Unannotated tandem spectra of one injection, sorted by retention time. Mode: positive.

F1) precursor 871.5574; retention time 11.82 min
mz:158.961; rel:15.3
mz:226.952; rel:100.0
mz:362.925; rel:29.0
mz:420.862; rel:10.8
mz:430.915; rel:50.4
mz:437.183; rel:11.0
mz:498.895; rel:46.3
mz:533.251; rel:24.9
mz:534.254; rel:17.1
mz:566.889; rel:60.6
mz:591.258; rel:13.7
mz:592.273; rel:13.1
mz:593.274; rel:76.3
mz:594.278; rel:46.3
mz:603.897; rel:12.2
mz:634.869; rel:16.5
mz:702.877; rel:21.2
mz:735.829; rel:11.0
mz:744.577; rel:10.6
mz:770.842; rel:16.5
mz:824.452; rel:12.5
mz:868.539; rel:14.9

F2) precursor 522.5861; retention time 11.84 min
mz:156.141; rel:23.1
mz:158.021; rel:21.7
mz:160.970; rel:22.7
mz:176.967; rel:22.7
mz:216.923; rel:46.3
mz:226.951; rel:75.9
mz:252.883; rel:25.1
mz:268.300; rel:25.6
mz:270.318; rel:84.7
mz:307.088; rel:24.6
mz:317.154; rel:25.6
mz:320.862; rel:63.1
mz:388.852; rel:47.3
mz:430.911; rel:32.0
mz:451.079; rel:28.6
mz:456.839; rel:30.1
mz:489.314; rel:25.6
mz:509.682; rel:22.7
mz:518.836; rel:23.1
mz:519.808; rel:25.1
mz:520.311; rel:22.2
mz:520.580; rel:100.0

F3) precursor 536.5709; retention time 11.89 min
mz:130.988; rel:10.5
mz:133.088; rel:9.0
mz:226.952; rel:27.1
mz:230.927; rel:14.4
mz:254.282; rel:9.0
mz:264.927; rel:10.1
mz:265.965; rel:9.0
mz:279.213; rel:8.8
mz:284.288; rel:12.7
mz:298.929; rel:12.3
mz:305.033; rel:8.8
mz:430.908; rel:9.0
mz:441.290; rel:9.0
mz:453.784; rel:9.3
mz:473.267; rel:12.5
mz:478.529; rel:11.2
mz:492.559; rel:10.3
mz:504.285; rel:9.3
mz:533.323; rel:18.9
mz:534.355; rel:10.5
mz:534.553; rel:24.3
mz:536.578; rel:100.0

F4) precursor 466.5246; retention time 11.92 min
mz:158.963; rel:21.5
mz:202.071; rel:11.4
mz:220.097; rel:12.0
mz:226.950; rel:100.0
mz:227.954; rel:11.4
mz:256.261; rel:11.2
mz:281.165; rel:10.6
mz:285.941; rel:15.3
mz:294.939; rel:14.2
mz:328.941; rel:11.7
mz:348.263; rel:10.4
mz:352.825; rel:11.7
mz:355.892; rel:12.3
mz:362.922; rel:10.6
mz:406.399; rel:10.6
mz:417.357; rel:12.0
mz:420.820; rel:11.2
mz:423.171; rel:10.9
mz:429.030; rel:15.0
mz:430.913; rel:24.5
mz:463.382; rel:22.6
mz:464.507; rel:16.9

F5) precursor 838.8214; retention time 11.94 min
mz:90.982; rel:6.7
mz:158.961; rel:30.3
mz:226.951; rel:100.0
mz:227.953; rel:9.8
mz:295.237; rel:9.1
mz:362.926; rel:21.6
mz:413.297; rel:7.3
mz:420.743; rel:6.3
mz:430.916; rel:27.2
mz:431.920; rel:10.7
mz:432.906; rel:8.9
mz:498.905; rel:17.3
mz:566.888; rel:67.6
mz:567.887; rel:7.2
mz:568.883; rel:10.2
mz:634.873; rel:38.9
mz:638.841; rel:8.1
mz:702.863; rel:44.0
mz:704.871; rel:8.9
mz:705.274; rel:7.1
mz:770.859; rel:15.8
mz:771.765; rel:7.6

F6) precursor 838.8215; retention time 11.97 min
mz:158.962; rel:17.1
mz:226.951; rel:100.0
mz:227.948; rel:7.2
mz:294.944; rel:15.3
mz:352.917; rel:6.4
mz:362.922; rel:19.5
mz:430.913; rel:61.0
mz:494.566; rel:6.8
mz:498.895; rel:12.1
mz:566.885; rel:81.7
mz:566.953; rel:8.2
mz:567.895; rel:12.0
mz:573.280; rel:6.1
mz:602.191; rel:6.6
mz:634.874; rel:27.8
mz:702.422; rel:8.0
mz:702.868; rel:51.0
mz:703.861; rel:8.3
mz:722.231; rel:6.1
mz:770.845; rel:16.3
mz:835.666; rel:7.2
mz:836.636; rel:8.9

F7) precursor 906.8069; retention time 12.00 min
mz:122.157; rel:10.1
mz:158.965; rel:24.1
mz:172.118; rel:9.5
mz:226.950; rel:100.0
mz:227.947; rel:10.9
mz:228.971; rel:9.3
mz:326.861; rel:9.5
mz:362.924; rel:34.1
mz:430.906; rel:17.4
mz:472.893; rel:9.5
mz:494.559; rel:14.2
mz:498.895; rel:11.7
mz:499.909; rel:10.8
mz:531.242; rel:10.1
mz:566.884; rel:14.0
mz:592.251; rel:9.7
mz:633.683; rel:10.8
mz:634.868; rel:32.9
mz:702.862; rel:30.3
mz:704.876; rel:11.1
mz:770.842; rel:21.5
mz:902.569; rel:13.1

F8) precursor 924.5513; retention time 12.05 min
mz:158.963; rel:7.3
mz:226.952; rel:22.8
mz:355.158; rel:7.6
mz:362.922; rel:10.2
mz:363.918; rel:7.7
mz:404.937; rel:7.3
mz:416.266; rel:7.3
mz:466.216; rel:7.4
mz:519.163; rel:8.0
mz:537.225; rel:100.0
mz:538.233; rel:29.6
mz:570.285; rel:8.1
mz:613.240; rel:27.7
mz:614.250; rel:18.4
mz:615.248; rel:7.7
mz:645.263; rel:30.3
mz:646.271; rel:16.8
mz:647.278; rel:8.9
mz:651.859; rel:10.3
mz:920.855; rel:7.8
mz:922.014; rel:13.4
mz:923.005; rel:9.4

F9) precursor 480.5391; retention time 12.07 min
mz:158.956; rel:38.1
mz:171.003; rel:33.6
mz:226.949; rel:100.0
mz:253.197; rel:34.3
mz:311.352; rel:31.4
mz:339.311; rel:31.4
mz:343.131; rel:37.3
mz:352.829; rel:32.8
mz:368.347; rel:26.1
mz:385.221; rel:29.8
mz:432.995; rel:30.6
mz:440.169; rel:48.5
mz:441.305; rel:41.8
mz:442.294; rel:25.4
mz:443.000; rel:28.4
mz:450.252; rel:37.3
mz:478.096; rel:27.6
mz:478.282; rel:35.1
mz:478.326; rel:30.6
mz:478.396; rel:28.4
mz:478.493; rel:30.6
mz:478.543; rel:40.3

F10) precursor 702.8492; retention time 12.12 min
mz:157.116; rel:10.3
mz:158.963; rel:75.4
mz:207.210; rel:8.2
mz:226.951; rel:100.0
mz:265.974; rel:9.6
mz:292.957; rel:8.0
mz:294.943; rel:12.5
mz:295.945; rel:8.2
mz:301.173; rel:8.0
mz:331.850; rel:8.4
mz:362.922; rel:53.8
mz:414.240; rel:9.0
mz:430.912; rel:89.3
mz:431.919; rel:14.2
mz:432.919; rel:8.8
mz:437.150; rel:9.4
mz:498.899; rel:37.8
mz:559.580; rel:9.0
mz:566.883; rel:22.4
mz:567.894; rel:14.8
mz:621.920; rel:9.4
mz:632.593; rel:9.7

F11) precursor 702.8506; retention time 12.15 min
mz:112.079; rel:7.7
mz:158.962; rel:53.6
mz:163.148; rel:9.3
mz:226.950; rel:100.0
mz:227.952; rel:9.3
mz:228.953; rel:7.1
mz:294.932; rel:11.1
mz:307.241; rel:6.7
mz:336.920; rel:8.2
mz:362.926; rel:38.5
mz:430.912; rel:80.9
mz:431.804; rel:8.5
mz:431.931; rel:10.6
mz:432.911; rel:10.5
mz:435.859; rel:6.8
mz:498.906; rel:15.9
mz:499.899; rel:11.8
mz:519.940; rel:9.6
mz:566.880; rel:24.9
mz:647.046; rel:9.1
mz:699.741; rel:8.2
mz:700.740; rel:7.1

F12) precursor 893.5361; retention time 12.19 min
mz:226.949; rel:11.1
mz:538.240; rel:4.8
mz:539.242; rel:100.0
mz:540.248; rel:39.6
mz:541.245; rel:10.3
mz:570.268; rel:4.6
mz:615.257; rel:5.3
mz:616.265; rel:4.2
mz:890.547; rel:5.0

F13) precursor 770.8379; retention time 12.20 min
mz:143.066; rel:5.6
mz:158.964; rel:25.6
mz:159.964; rel:6.2
mz:226.951; rel:100.0
mz:227.957; rel:15.8
mz:235.140; rel:6.1
mz:247.826; rel:7.9
mz:279.194; rel:5.1
mz:362.927; rel:18.3
mz:430.912; rel:37.5
mz:497.711; rel:5.5
mz:498.901; rel:16.9
mz:518.396; rel:5.6
mz:557.443; rel:5.6
mz:564.925; rel:6.5
mz:566.891; rel:18.6
mz:567.884; rel:7.0
mz:568.899; rel:5.2
mz:634.883; rel:10.4
mz:634.941; rel:7.1
mz:695.867; rel:5.1
mz:697.648; rel:6.1

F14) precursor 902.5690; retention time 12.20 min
mz:149.128; rel:7.4
mz:158.966; rel:28.7
mz:226.952; rel:100.0
mz:294.938; rel:13.1
mz:301.174; rel:7.4
mz:362.924; rel:22.7
mz:430.916; rel:16.0
mz:498.902; rel:33.8
mz:559.251; rel:10.8
mz:560.220; rel:8.0
mz:563.259; rel:8.6
mz:564.274; rel:9.2
mz:566.891; rel:19.4
mz:591.258; rel:20.9
mz:624.297; rel:9.7
mz:634.875; rel:31.3
mz:668.488; rel:8.1
mz:702.859; rel:28.9
mz:770.845; rel:32.0
mz:850.777; rel:8.8
mz:884.693; rel:8.4
mz:900.714; rel:7.8

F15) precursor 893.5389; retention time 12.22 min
mz:539.241; rel:100.0
mz:540.246; rel:32.5
mz:541.245; rel:6.2
mz:615.250; rel:7.4
mz:893.550; rel:35.1

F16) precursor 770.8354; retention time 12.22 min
mz:158.966; rel:32.3
mz:159.961; rel:10.1
mz:180.969; rel:7.7
mz:200.963; rel:6.7
mz:226.951; rel:100.0
mz:227.960; rel:6.9
mz:235.139; rel:9.3
mz:237.133; rel:7.8
mz:242.927; rel:6.7
mz:294.932; rel:12.1
mz:297.248; rel:7.5
mz:349.274; rel:8.0
mz:362.927; rel:17.3
mz:363.930; rel:9.8
mz:430.911; rel:50.1
mz:442.914; rel:7.2
mz:498.903; rel:37.1
mz:500.907; rel:11.3
mz:566.891; rel:35.6
mz:634.894; rel:19.1
mz:703.556; rel:10.3
mz:703.890; rel:6.9

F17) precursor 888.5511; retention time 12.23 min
mz:226.952; rel:11.8
mz:228.157; rel:5.4
mz:313.222; rel:5.8
mz:362.926; rel:8.3
mz:430.919; rel:11.7
mz:432.931; rel:6.4
mz:437.149; rel:5.7
mz:438.181; rel:5.6
mz:466.539; rel:5.5
mz:467.541; rel:5.4
mz:539.242; rel:100.0
mz:540.241; rel:21.0
mz:551.302; rel:5.4
mz:555.227; rel:7.8
mz:566.884; rel:5.7
mz:570.270; rel:5.4
mz:591.258; rel:14.6
mz:609.268; rel:5.9
mz:610.275; rel:6.0
mz:615.252; rel:7.0
mz:634.872; rel:6.1
mz:634.934; rel:5.7

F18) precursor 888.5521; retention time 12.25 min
mz:158.963; rel:14.3
mz:226.948; rel:25.1
mz:308.173; rel:7.8
mz:319.221; rel:10.7
mz:381.973; rel:6.9
mz:507.194; rel:6.8
mz:531.236; rel:8.3
mz:538.230; rel:10.8
mz:539.241; rel:100.0
mz:540.245; rel:23.3
mz:540.294; rel:6.9
mz:549.247; rel:8.7
mz:591.261; rel:17.1
mz:592.261; rel:7.3
mz:609.272; rel:22.4
mz:610.279; rel:11.2
mz:615.258; rel:7.6
mz:633.432; rel:6.5
mz:662.853; rel:6.2
mz:822.600; rel:6.4
mz:824.262; rel:7.2
mz:884.787; rel:7.8

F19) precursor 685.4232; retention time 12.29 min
mz:158.962; rel:91.8
mz:226.952; rel:97.7
mz:362.932; rel:100.0

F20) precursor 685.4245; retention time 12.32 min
mz:685.435; rel:100.0

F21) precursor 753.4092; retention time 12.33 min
mz:158.963; rel:12.6
mz:177.120; rel:8.7
mz:226.949; rel:14.8
mz:294.942; rel:7.7
mz:347.133; rel:6.2
mz:352.886; rel:6.5
mz:379.920; rel:6.6
mz:387.199; rel:6.9
mz:411.295; rel:8.1
mz:498.871; rel:6.2
mz:647.839; rel:6.8
mz:656.323; rel:6.4
mz:685.432; rel:100.0
mz:686.431; rel:55.7
mz:687.442; rel:12.7
mz:694.333; rel:6.6
mz:695.350; rel:7.4
mz:709.370; rel:51.1
mz:710.379; rel:21.7
mz:711.369; rel:21.1
mz:712.371; rel:22.6
mz:753.418; rel:16.1

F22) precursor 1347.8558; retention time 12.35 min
mz:362.920; rel:5.4
mz:430.907; rel:9.1
mz:685.434; rel:100.0
mz:685.530; rel:5.9
mz:686.438; rel:58.2
mz:687.439; rel:13.7

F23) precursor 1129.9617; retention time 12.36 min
mz:158.962; rel:4.6
mz:226.951; rel:15.8
mz:300.206; rel:4.3
mz:337.109; rel:4.4
mz:357.654; rel:5.9
mz:362.931; rel:6.4
mz:422.900; rel:4.3
mz:430.915; rel:4.3
mz:453.854; rel:4.6
mz:466.532; rel:100.0
mz:467.538; rel:48.7
mz:468.535; rel:14.3
mz:513.365; rel:5.5
mz:516.998; rel:4.7
mz:566.875; rel:4.3
mz:566.920; rel:4.7
mz:685.427; rel:6.6
mz:702.864; rel:4.6
mz:817.803; rel:6.2
mz:949.687; rel:5.0
mz:1000.760; rel:5.0
mz:1046.835; rel:5.5

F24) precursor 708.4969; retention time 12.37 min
mz:158.964; rel:7.1
mz:226.952; rel:14.1
mz:301.174; rel:5.9
mz:362.926; rel:11.9
mz:363.172; rel:6.7
mz:364.934; rel:9.2
mz:432.913; rel:6.0
mz:439.201; rel:9.8
mz:440.213; rel:8.2
mz:495.266; rel:62.1
mz:550.349; rel:6.0
mz:551.327; rel:24.3
mz:552.328; rel:18.2
mz:607.386; rel:25.2
mz:608.396; rel:6.5
mz:663.451; rel:100.0
mz:664.456; rel:55.0
mz:665.464; rel:29.1
mz:666.465; rel:5.7
mz:687.468; rel:10.0
mz:705.142; rel:6.2
mz:705.473; rel:9.8

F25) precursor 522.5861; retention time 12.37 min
mz:184.891; rel:44.7
mz:185.885; rel:56.6
mz:226.945; rel:96.1
mz:270.313; rel:100.0
mz:271.317; rel:51.3
mz:388.861; rel:50.0
mz:409.240; rel:50.0
mz:473.180; rel:53.9
mz:505.452; rel:52.6
mz:506.567; rel:46.0
mz:519.307; rel:92.1
mz:520.573; rel:76.3

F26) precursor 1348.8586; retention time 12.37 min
mz:226.952; rel:6.4
mz:310.925; rel:5.2
mz:566.882; rel:4.8
mz:685.433; rel:100.0
mz:686.436; rel:47.8
mz:687.444; rel:14.4
mz:727.473; rel:4.1
mz:867.798; rel:4.1
mz:1348.875; rel:13.8

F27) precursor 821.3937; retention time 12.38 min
mz:135.005; rel:5.9
mz:157.086; rel:6.5
mz:157.134; rel:6.0
mz:158.961; rel:16.3
mz:160.962; rel:7.7
mz:162.117; rel:6.8
mz:163.126; rel:5.7
mz:187.035; rel:8.7
mz:226.956; rel:11.8
mz:242.161; rel:6.3
mz:294.311; rel:6.0
mz:362.925; rel:5.9
mz:430.913; rel:10.0
mz:515.900; rel:6.5
mz:639.430; rel:6.8
mz:660.799; rel:5.9
mz:669.253; rel:7.1
mz:685.437; rel:100.0
mz:685.664; rel:6.6
mz:686.435; rel:38.7
mz:687.446; rel:6.6
mz:688.450; rel:6.0

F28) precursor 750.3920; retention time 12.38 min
mz:146.116; rel:5.4
mz:226.951; rel:5.3
mz:362.927; rel:4.0
mz:495.265; rel:5.4
mz:685.432; rel:67.0
mz:686.439; rel:15.7
mz:693.349; rel:7.7
mz:694.348; rel:5.3
mz:695.354; rel:4.6
mz:696.350; rel:4.4
mz:709.379; rel:100.0
mz:709.986; rel:4.3
mz:710.379; rel:40.7
mz:711.375; rel:41.6
mz:712.382; rel:13.3
mz:713.377; rel:7.7
mz:747.614; rel:4.2
mz:747.842; rel:6.7
mz:747.899; rel:4.2

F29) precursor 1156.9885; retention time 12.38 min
mz:210.813; rel:4.5
mz:226.954; rel:13.4
mz:362.923; rel:15.1
mz:439.515; rel:7.1
mz:459.422; rel:4.9
mz:491.395; rel:4.1
mz:493.459; rel:4.0
mz:494.565; rel:100.0
mz:494.672; rel:4.8
mz:495.566; rel:45.0
mz:496.583; rel:8.5
mz:497.577; rel:5.3
mz:498.910; rel:10.3
mz:546.936; rel:4.2
mz:615.298; rel:4.2
mz:653.406; rel:4.0
mz:664.493; rel:5.2
mz:702.852; rel:8.2
mz:946.778; rel:4.5
mz:1043.311; rel:4.0
mz:1153.260; rel:5.1
mz:1157.004; rel:22.9

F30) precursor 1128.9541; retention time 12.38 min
mz:158.967; rel:9.9
mz:226.949; rel:21.9
mz:284.922; rel:6.5
mz:362.927; rel:9.2
mz:405.356; rel:8.8
mz:430.911; rel:16.9
mz:437.145; rel:6.0
mz:462.846; rel:5.6
mz:466.136; rel:6.3
mz:466.534; rel:100.0
mz:467.374; rel:6.0
mz:467.536; rel:51.8
mz:468.542; rel:13.1
mz:566.890; rel:7.0
mz:567.893; rel:6.7
mz:634.865; rel:5.7
mz:685.426; rel:8.2
mz:686.426; rel:10.7
mz:893.558; rel:5.6
mz:906.795; rel:5.9
mz:968.266; rel:6.4
mz:1126.121; rel:6.8

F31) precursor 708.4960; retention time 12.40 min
mz:191.047; rel:9.3
mz:208.105; rel:8.2
mz:226.949; rel:26.9
mz:227.961; rel:9.0
mz:272.197; rel:9.9
mz:289.113; rel:9.2
mz:362.921; rel:12.4
mz:430.918; rel:9.9
mz:438.952; rel:11.4
mz:439.201; rel:20.0
mz:495.265; rel:47.2
mz:495.319; rel:7.9
mz:496.267; rel:31.1
mz:500.902; rel:14.7
mz:502.888; rel:8.4
mz:551.324; rel:44.9
mz:552.331; rel:16.9
mz:607.385; rel:10.4
mz:608.385; rel:11.0
mz:663.451; rel:100.0
mz:664.455; rel:48.5
mz:665.457; rel:27.5

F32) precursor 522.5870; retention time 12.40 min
mz:158.969; rel:2.1
mz:194.998; rel:2.0
mz:218.932; rel:2.4
mz:226.949; rel:4.8
mz:230.921; rel:2.0
mz:252.870; rel:1.8
mz:270.314; rel:4.1
mz:299.066; rel:1.9
mz:317.920; rel:2.9
mz:319.943; rel:1.9
mz:320.877; rel:2.4
mz:363.923; rel:1.8
mz:388.846; rel:2.6
mz:404.230; rel:2.3
mz:430.903; rel:2.1
mz:437.798; rel:2.0
mz:489.299; rel:2.0
mz:501.539; rel:2.0
mz:516.393; rel:2.0
mz:519.323; rel:1.9
mz:520.583; rel:8.4
mz:522.594; rel:100.0

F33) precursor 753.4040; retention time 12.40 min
mz:226.947; rel:5.3
mz:430.907; rel:6.2
mz:494.592; rel:4.4
mz:540.249; rel:4.3
mz:653.322; rel:4.8
mz:685.435; rel:57.9
mz:686.437; rel:23.7
mz:687.435; rel:5.6
mz:688.440; rel:5.5
mz:693.345; rel:8.1
mz:694.347; rel:4.6
mz:695.348; rel:4.8
mz:709.379; rel:91.9
mz:710.135; rel:4.7
mz:710.382; rel:57.9
mz:711.375; rel:100.0
mz:712.380; rel:38.7
mz:713.381; rel:9.6
mz:713.595; rel:4.6
mz:714.391; rel:5.1
mz:726.452; rel:4.7
mz:751.399; rel:4.9

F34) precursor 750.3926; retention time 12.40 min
mz:685.433; rel:27.9
mz:686.437; rel:10.2
mz:687.444; rel:4.1
mz:693.347; rel:4.6
mz:709.381; rel:100.0
mz:710.385; rel:56.5
mz:711.377; rel:50.6
mz:711.503; rel:4.5
mz:712.382; rel:20.5
mz:713.379; rel:6.4

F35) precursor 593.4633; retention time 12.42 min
mz:108.074; rel:4.5
mz:184.885; rel:7.2
mz:216.921; rel:5.6
mz:226.951; rel:7.9
mz:235.168; rel:4.6
mz:251.161; rel:5.3
mz:251.311; rel:4.7
mz:252.872; rel:10.3
mz:268.299; rel:5.1
mz:279.192; rel:100.0
mz:280.196; rel:25.7
mz:281.201; rel:7.6
mz:282.319; rel:4.5
mz:317.238; rel:4.8
mz:320.865; rel:6.0
mz:337.269; rel:7.5
mz:390.871; rel:5.4
mz:420.882; rel:5.9
mz:456.831; rel:9.0
mz:524.813; rel:6.3
mz:591.457; rel:4.9
mz:591.500; rel:5.6

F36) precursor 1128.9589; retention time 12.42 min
mz:158.982; rel:5.6
mz:226.950; rel:8.8
mz:362.923; rel:5.6
mz:430.923; rel:15.8
mz:437.142; rel:10.0
mz:446.884; rel:5.6
mz:447.908; rel:5.5
mz:466.531; rel:100.0
mz:466.654; rel:5.2
mz:467.454; rel:6.3
mz:467.531; rel:26.1
mz:468.544; rel:8.3
mz:539.290; rel:5.5
mz:557.171; rel:5.2
mz:646.801; rel:6.3
mz:770.833; rel:7.1
mz:855.630; rel:5.5
mz:912.765; rel:6.0
mz:1055.234; rel:5.7
mz:1060.244; rel:5.4
mz:1060.743; rel:7.1
mz:1128.971; rel:9.5

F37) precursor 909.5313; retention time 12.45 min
mz:158.963; rel:14.9
mz:194.765; rel:9.5
mz:226.950; rel:100.0
mz:249.170; rel:9.5
mz:311.921; rel:9.9
mz:362.922; rel:25.8
mz:393.269; rel:9.1
mz:418.289; rel:10.2
mz:430.909; rel:31.8
mz:435.265; rel:9.1
mz:494.565; rel:18.4
mz:498.905; rel:21.8
mz:539.237; rel:8.9
mz:566.877; rel:14.3
mz:570.463; rel:10.6
mz:634.876; rel:30.9
mz:634.932; rel:14.3
mz:702.866; rel:13.4
mz:770.861; rel:21.9
mz:771.860; rel:10.2
mz:872.854; rel:9.1
mz:906.830; rel:9.9

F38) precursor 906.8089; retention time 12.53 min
mz:158.960; rel:10.7
mz:226.876; rel:7.6
mz:226.946; rel:100.0
mz:251.150; rel:7.4
mz:294.931; rel:14.7
mz:362.920; rel:26.9
mz:380.939; rel:7.8
mz:430.904; rel:34.0
mz:498.885; rel:13.7
mz:537.208; rel:13.7
mz:566.876; rel:14.5
mz:614.220; rel:9.6
mz:615.232; rel:7.6
mz:631.243; rel:8.6
mz:632.245; rel:9.9
mz:634.863; rel:18.3
mz:702.839; rel:21.9
mz:703.849; rel:7.8
mz:770.833; rel:27.2
mz:804.802; rel:7.9
mz:838.822; rel:13.5
mz:906.817; rel:11.1

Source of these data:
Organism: Cyanobacteria
Acquired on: maXis
Preparation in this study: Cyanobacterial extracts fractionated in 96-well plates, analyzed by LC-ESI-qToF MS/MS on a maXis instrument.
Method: LC-ESI-qToF MS/MS, maXis
Data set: Cyanobacteria
